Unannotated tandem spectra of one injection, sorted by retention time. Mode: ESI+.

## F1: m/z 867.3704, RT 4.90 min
# dominant, >30%
453.167
# intermediate, 10-30%
437.193	454.171
# minor, <10%
438.196	453.079	453.109	455.168

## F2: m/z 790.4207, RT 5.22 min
# dominant, >30%
89.060	133.086	155.072	173.081	373.193	745.362	790.422
# intermediate, 10-30%
101.061	111.046	117.092	129.056	201.115	345.157	746.381
# minor, <10%
85.102	87.045	95.017	115.067	115.077	147.049	172.189	174.086	177.114	184.076	227.131	287.238	554.256	747.382

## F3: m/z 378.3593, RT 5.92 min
# dominant, >30%
89.060	133.086	151.097
# intermediate, 10-30%
85.103
# minor, <10%
83.087	87.045	90.064	95.087	97.102	107.072	107.086	109.103	151.149	195.124	235.772	361.339

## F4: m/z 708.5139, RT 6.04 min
# dominant, >30%
439.203	495.266	496.269	551.329	607.391	663.453
# intermediate, 10-30%
89.060	383.141	440.208	552.332	608.396	664.457
# minor, <10%
117.092	133.086	327.084	384.143	439.145	495.199	497.281	501.381	553.346	609.408	665.471

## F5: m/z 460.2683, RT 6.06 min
# dominant, >30%
119.086	347.183
# intermediate, 10-30%
120.089	135.081	235.052	291.083	291.119	292.123	347.144	348.187	357.208	375.219	403.210	404.214
# minor, <10%
78.968	107.087	129.056	147.066	192.924	236.059	292.086	337.188	339.197	348.147	349.189	403.248	405.216	415.219

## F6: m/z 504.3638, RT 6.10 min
# dominant, >30%
291.119	347.144	347.183	348.187	403.209	459.274
# intermediate, 10-30%
235.055	291.083	403.258	404.213	460.273
# minor, <10%
85.078	89.061	95.087	110.073	133.088	148.998	194.785	196.162	212.042	292.122	299.770	348.144

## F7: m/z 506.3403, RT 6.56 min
# dominant, >30%
251.047	307.109	363.172	419.234
# intermediate, 10-30%
308.119	364.176	420.246	475.300
# minor, <10%
85.077	91.925	130.948	145.070	165.010	210.152	240.814	252.054	464.357	476.307

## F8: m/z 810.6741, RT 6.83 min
# dominant, >30%
145.122
# intermediate, 10-30%
89.061	115.077	117.093
# minor, <10%
87.045	91.925	95.017	95.087	97.102	133.088	147.049	175.134	224.891	309.284	370.262	447.353	568.906	618.969	732.551	771.180

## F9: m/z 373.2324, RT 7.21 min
# dominant, >30%
90.977	327.227
# intermediate, 10-30%
328.231
# minor, <10%
81.071	87.893	91.925	95.087

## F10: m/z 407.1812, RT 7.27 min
# dominant, >30%
269.039	407.180
# intermediate, 10-30%
360.322	361.333
# minor, <10%
80.025	80.949	84.917	89.061	91.928	241.047	270.046	289.157	338.113	381.420	389.176

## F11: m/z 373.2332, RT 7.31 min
# dominant, >30%
90.977	327.227	373.237
# intermediate, 10-30%
328.231
# minor, <10%
80.949	81.018	89.061	101.916	123.930	282.281	327.192

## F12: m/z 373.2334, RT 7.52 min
# dominant, >30%
90.977	327.227
# intermediate, 10-30%
328.230	373.235
# minor, <10%
80.949	86.992	95.087	290.884	292.032	327.192

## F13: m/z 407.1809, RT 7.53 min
# dominant, >30%
269.040	407.180
# intermediate, 10-30%
270.046	360.324	361.333
# minor, <10%
89.061	118.002	187.083	241.048

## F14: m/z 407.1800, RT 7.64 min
# dominant, >30%
269.039	407.180
# intermediate, 10-30%
360.330	361.332
# minor, <10%
77.079	89.061	133.088	135.004	270.046	389.176	399.370

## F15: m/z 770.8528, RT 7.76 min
# dominant, >30%
90.977	158.964	226.951
# intermediate, 10-30%
362.926	430.914
# minor, <10%
227.955	294.939

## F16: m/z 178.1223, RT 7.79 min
# dominant, >30%
119.049	138.995	178.125
# intermediate, 10-30%
91.056	155.936	155.975
# minor, <10%
96.897	96.939	102.950	116.972	118.969	120.053	121.066	124.089	126.974	132.960	137.925	137.965	138.105	138.982	139.990	141.960	142.969	148.089	153.939	154.940	162.105	173.944

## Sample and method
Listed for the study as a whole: Homo sapiens, environmental samples
Mass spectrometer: Orbitrap (Q-Exactive)
Preparation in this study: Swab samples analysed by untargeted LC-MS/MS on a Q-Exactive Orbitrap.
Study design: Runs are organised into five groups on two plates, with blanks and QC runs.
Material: swab
Repository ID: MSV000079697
